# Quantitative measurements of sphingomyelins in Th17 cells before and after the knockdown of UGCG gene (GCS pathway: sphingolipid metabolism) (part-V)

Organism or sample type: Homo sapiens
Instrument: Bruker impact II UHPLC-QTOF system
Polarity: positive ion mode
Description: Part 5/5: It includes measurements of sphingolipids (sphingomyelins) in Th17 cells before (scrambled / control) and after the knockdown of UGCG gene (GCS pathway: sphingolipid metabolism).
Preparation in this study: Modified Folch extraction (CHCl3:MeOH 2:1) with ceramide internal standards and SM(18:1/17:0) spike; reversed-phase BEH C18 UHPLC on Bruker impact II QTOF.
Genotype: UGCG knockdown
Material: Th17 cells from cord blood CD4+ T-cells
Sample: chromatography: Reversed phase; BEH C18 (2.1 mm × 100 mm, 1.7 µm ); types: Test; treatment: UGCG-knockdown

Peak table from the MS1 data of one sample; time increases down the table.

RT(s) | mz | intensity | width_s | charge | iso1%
378 | 719.599 | 2.9e3 | 4 | 1 | 48
378 | 1073.298 | 1.9e3 | 4 | 1 | 88
378 | 894.390 | 1.5e3 | 4 | - | -
378 | 805.540 | 1.1e3 | 4 | - | -
378 | 830.472 | 4.5e3 | 4 | 1 | 48
378 | 892.294 | 4.3e3 | 4 | 1 | 85
378 | 812.517 | 4.3e3 | 4 | 1 | 54
378 | 627.532 | 3.3e3 | 4 | 1 | 59
378 | 852.453 | 2.4e3 | 4 | 1 | 48
378 | 845.533 | 1.6e3 | 5 | - | -
378 | 1072.297 | 1.6e3 | 4 | - | -
378 | 852.525 | 9.4e2 | 4 | - | -
378 | 681.488 | 9.0e2 | 5 | - | -
378 | 822.633 | 8.4e2 | 2 | - | -
378 | 639.436 | 7.8e2 | 4 | - | -
379 | 776.557 | 4.4e3 | 5 | 1 | 55
379 | 806.506 | 4.1e3 | 4 | 1 | 50
379 | 746.623 | 3.7e3 | 4 | 1 | 64
379 | 641.466 | 1.4e3 | 4 | - | -
379 | 846.532 | 1.4e3 | 4 | 1 | 62
379 | 828.488 | 1.2e3 | 3 | - | -
379 | 855.452 | 1.1e3 | 4 | - | -
379 | 880.501 | 1.1e3 | 3 | - | -
379 | 593.415 | 1.0e3 | 10 | - | -
379 | 660.486 | 9.4e2 | 32 | - | -
379 | 592.411 | 9.1e2 | 2 | - | -
379 | 371.100 | 8.0e2 | 5 | - | -
379 | 796.618 | 5.3e3 | 5 | 1 | 54
379 | 596.570 | 2.5e3 | 4 | 1 | 53
379 | 905.767 | 2.4e3 | 4 | 1 | 66
379 | 868.427 | 2.4e3 | 5 | 1 | 47
379 | 783.634 | 2.3e3 | 7 | 1 | 56
379 | 600.439 | 1.9e3 | 4 | - | -
379 | 667.452 | 1.2e3 | 9 | - | -
379 | 331.267 | 1.2e3 | 6 | - | -
379 | 758.616 | 1.0e3 | 7 | - | -
379 | 789.544 | 9.6e2 | 6 | - | -
379 | 704.412 | 8.4e2 | 4 | - | -
379 | 419.315 | 8.4e2 | 2 | - | -
379 | 308.051 | 8.3e2 | 12 | - | -
379 | 709.511 | 8.2e2 | 6 | - | -
379 | 664.815 | 8.1e2 | 4 | - | -
380 | 551.384 | 5.5e3 | 5 | 1 | 45
380 | 535.410 | 2.6e3 | 6 | 1 | 35
380 | 453.265 | 1.3e3 | 3 | - | -
380 | 837.611 | 1.0e3 | 3 | - | -
380 | 375.345 | 9.5e2 | 5 | - | -
380 | 819.598 | 1.4e3 | 14 | - | -
380 | 291.017 | 1.1e3 | 42 | - | -
380 | 618.627 | 1.1e3 | 3 | - | -
381 | 581.559 | 5.2e3 | 4 | 1 | 35
381 | 619.515 | 3.1e3 | 5 | 1 | 48
381 | 402.284 | 1.7e3 | 5 | - | -
381 | 538.395 | 1.0e3 | 15 | - | -
381 | 715.533 | 8.7e2 | 3 | - | -
381 | 291.054 | 7.5e2 | 3 | - | -
381 | 793.527 | 2.3e3 | 5 | 1 | 45
381 | 687.456 | 2.1e3 | 4 | 1 | 53
381 | 357.300 | 1.9e3 | 4 | - | -
381 | 671.482 | 1.3e3 | 3 | - | -
381 | 910.543 | 9.2e2 | 4 | - | -
381 | 860.608 | 7.9e2 | 7 | - | -
382 | 809.650 | 4.3e3 | 7 | 1 | 59
382 | 782.507 | 3.4e3 | 6 | 1 | 50
382 | 839.632 | 3.2e3 | 8 | - | -
382 | 757.619 | 1.9e3 | 7 | - | -
382 | 796.521 | 1.7e3 | 4 | - | -
382 | 836.460 | 1.3e3 | 4 | - | -
382 | 876.398 | 1.0e3 | 2 | - | -
382 | 578.336 | 9.4e2 | 14 | - | -
382 | 508.374 | 9.4e2 | 40 | - | -
382 | 476.305 | 8.4e2 | 6 | - | -
382 | 822.581 | 8.1e2 | 4 | - | -
382 | 672.528 | 7.9e2 | 14 | - | -
382 | 457.269 | 7.5e2 | 12 | - | -
382 | 775.540 | 3.1e3 | 5 | - | -
382 | 806.472 | 2.8e3 | 6 | 1 | 49
382 | 844.428 | 2.6e3 | 7 | 1 | 48
382 | 814.477 | 1.8e3 | 5 | - | -
382 | 794.610 | 1.6e3 | 5 | - | -
382 | 804.488 | 1.3e3 | 9 | 1 | 70
382 | 870.395 | 1.1e3 | 3 | - | -
382 | 661.511 | 9.1e2 | 4 | - | -
382 | 804.606 | 8.8e2 | 99 | - | -
382 | 785.511 | 8.6e2 | 7 | - | -
382 | 865.645 | 7.9e2 | 6 | - | -
382 | 838.458 | 7.8e2 | 2 | - | -
383 | 802.438 | 2.5e3 | 4 | 1 | 48
383 | 828.454 | 2.1e3 | 6 | 1 | 45
383 | 852.434 | 2.1e3 | 4 | 1 | 56
383 | 725.554 | 1.9e3 | 15 | - | -
383 | 789.520 | 1.9e3 | 9 | - | -
383 | 778.473 | 1.9e3 | 5 | 1 | 56
383 | 326.207 | 1.4e3 | 42 | - | -
383 | 787.325 | 1.3e3 | 4 | - | -
383 | 861.541 | 1.1e3 | 4 | - | -
383 | 773.577 | 8.8e2 | 4 | - | -
383 | 816.476 | 8.6e2 | 3 | - | -
383 | 495.234 | 8.2e2 | 39 | - | -
383 | 601.471 | 8.1e2 | 7 | - | -
383 | 513.416 | 8.0e2 | 8 | - | -
383 | 511.145 | 7.4e2 | 5 | - | -
383 | 780.457 | 4.0e3 | 4 | 1 | 46
383 | 818.412 | 3.6e3 | 5 | 1 | 44
383 | 874.534 | 2.9e3 | 5 | 1 | 47
383 | 799.402 | 2.7e3 | 5 | 1 | 54
383 | 771.604 | 2.7e3 | 5 | - | -
383 | 841.245 | 2.5e3 | 4 | 1 | 50
383 | 688.523 | 2.0e3 | 6 | 1 | 62
383 | 839.248 | 1.9e3 | 4 | 1 | 45
383 | 839.469 | 1.9e3 | 4 | 1 | 53
383 | 567.304 | 1.8e3 | 3 | - | -
383 | 686.555 | 1.6e3 | 5 | 1 | 69
383 | 371.239 | 1.4e3 | 13 | - | -
383 | 909.539 | 1.3e3 | 5 | - | -
383 | 851.275 | 1.2e3 | 4 | - | -
383 | 662.590 | 1.2e3 | 4 | - | -
383 | 898.472 | 1.1e3 | 4 | - | -
383 | 903.533 | 1.1e3 | 4 | - | -
383 | 861.458 | 1.1e3 | 8 | - | -
383 | 810.509 | 1.0e3 | 4 | - | -
383 | 837.417 | 1.0e3 | 3 | - | -
383 | 744.258 | 8.6e2 | 5 | - | -
383 | 552.504 | 8.0e2 | 5 | - | -
383 | 447.344 | 7.7e2 | 22 | - | -
383 | 970.567 | 7.6e2 | 2 | - | -
383 | 831.630 | 7.5e2 | 3 | - | -
384 | 786.538 | 4.3e3 | 4 | 1 | 54
384 | 736.540 | 2.6e3 | 36 | - | -
384 | 913.573 | 2.1e3 | 6 | 1 | 57
384 | 715.507 | 1.7e3 | 5 | - | -
384 | 849.274 | 1.5e3 | 5 | - | -
384 | 809.387 | 1.3e3 | 4 | - | -
384 | 492.400 | 1.0e3 | 33 | - | -
384 | 826.350 | 9.2e2 | 2 | - | -
384 | 637.468 | 8.1e2 | 20 | - | -
384 | 595.411 | 3.9e3 | 5 | 1 | 43
384 | 608.606 | 2.7e3 | 5 | 1 | 55
384 | 729.096 | 2.3e3 | 4 | 1 | 61
384 | 830.484 | 1.6e3 | 4 | 1 | 52
384 | 822.632 | 1.1e3 | 3 | - | -
385 | 953.714 | 2.9e3 | 4 | 1 | 69
385 | 937.741 | 1.8e3 | 4 | 1 | 70
385 | 655.502 | 1.2e3 | 20 | - | -
385 | 601.419 | 1.2e3 | 4 | - | -
385 | 687.438 | 1.1e3 | 9 | - | -
385 | 591.431 | 1.1e3 | 17 | - | -
385 | 428.238 | 9.3e2 | 33 | - | -
385 | 619.375 | 7.9e2 | 3 | - | -
385 | 580.439 | 3.6e3 | 4 | 1 | 27
385 | 681.482 | 2.1e3 | 6 | 1 | 42
385 | 864.642 | 1.3e3 | 9 | - | -
385 | 651.142 | 1.3e3 | 4 | 1 | 61
385 | 657.579 | 1.2e3 | 11 | 1 | 58
385 | 717.517 | 1.1e3 | 9 | - | -
385 | 430.179 | 8.4e2 | 38 | - | -
385 | 728.598 | 7.9e2 | 5 | - | -
385 | 276.194 | 7.7e2 | 6 | - | -
386 | 668.260 | 2.7e3 | 4 | 1 | 64
386 | 748.524 | 2.3e3 | 4 | 1 | 53
386 | 773.494 | 1.0e3 | 26 | - | -
386 | 682.611 | 9.8e2 | 8 | - | -
386 | 275.256 | 8.7e2 | 13 | - | -
386 | 333.299 | 7.6e2 | 5 | - | -
386 | 800.614 | 4.3e3 | 6 | 1 | 47
386 | 794.566 | 4.2e3 | 5 | 1 | 48
386 | 763.528 | 2.3e3 | 30 | - | -
386 | 655.468 | 1.7e3 | 5 | - | -
386 | 848.267 | 9.2e2 | 3 | - | -
386 | 704.411 | 8.1e2 | 13 | - | -
386 | 280.160 | 7.5e2 | 8 | - | -
387 | 796.617 | 3.6e3 | 5 | 1 | 49
387 | 922.669 | 7.8e2 | 5 | - | -
387 | 921.664 | 8.5e2 | 8 | 2 | 118
387 | 639.494 | 8.4e2 | 2 | - | -
388 | 838.629 | 5.6e3 | 5 | - | -
388 | 567.411 | 3.0e3 | 6 | 1 | 34
388 | 757.534 | 1.6e3 | 5 | - | -
388 | 551.440 | 1.5e3 | 5 | - | -
388 | 1030.696 | 9.9e2 | 22 | - | -
388 | 414.069 | 9.6e2 | 10 | - | -
388 | 445.118 | 7.9e2 | 8 | - | -
388 | 425.363 | 7.6e2 | 8 | - | -
388 | 559.515 | 3.9e3 | 4 | 1 | 50
388 | 740.553 | 2.9e3 | 5 | 1 | 52
388 | 840.636 | 1.3e3 | 13 | - | -
388 | 776.551 | 9.7e2 | 5 | - | -
388 | 737.575 | 8.2e2 | 7 | - | -
388 | 677.473 | 8.1e2 | 7 | - | -
389 | 537.533 | 5.5e3 | 5 | 1 | 42
389 | 575.491 | 3.0e3 | 7 | 1 | 48
389 | 655.424 | 2.3e3 | 4 | 1 | 46
389 | 562.515 | 1.4e3 | 4 | - | -
389 | 578.488 | 1.2e3 | 4 | - | -
389 | 689.561 | 9.1e2 | 24 | - | -
389 | 371.314 | 9.0e2 | 7 | - | -
389 | 836.588 | 8.5e2 | 3 | - | -
389 | 540.533 | 2.2e3 | 4 | 1 | 52
389 | 310.233 | 2.1e3 | 92 | - | -
389 | 635.455 | 1.1e3 | 19 | - | -
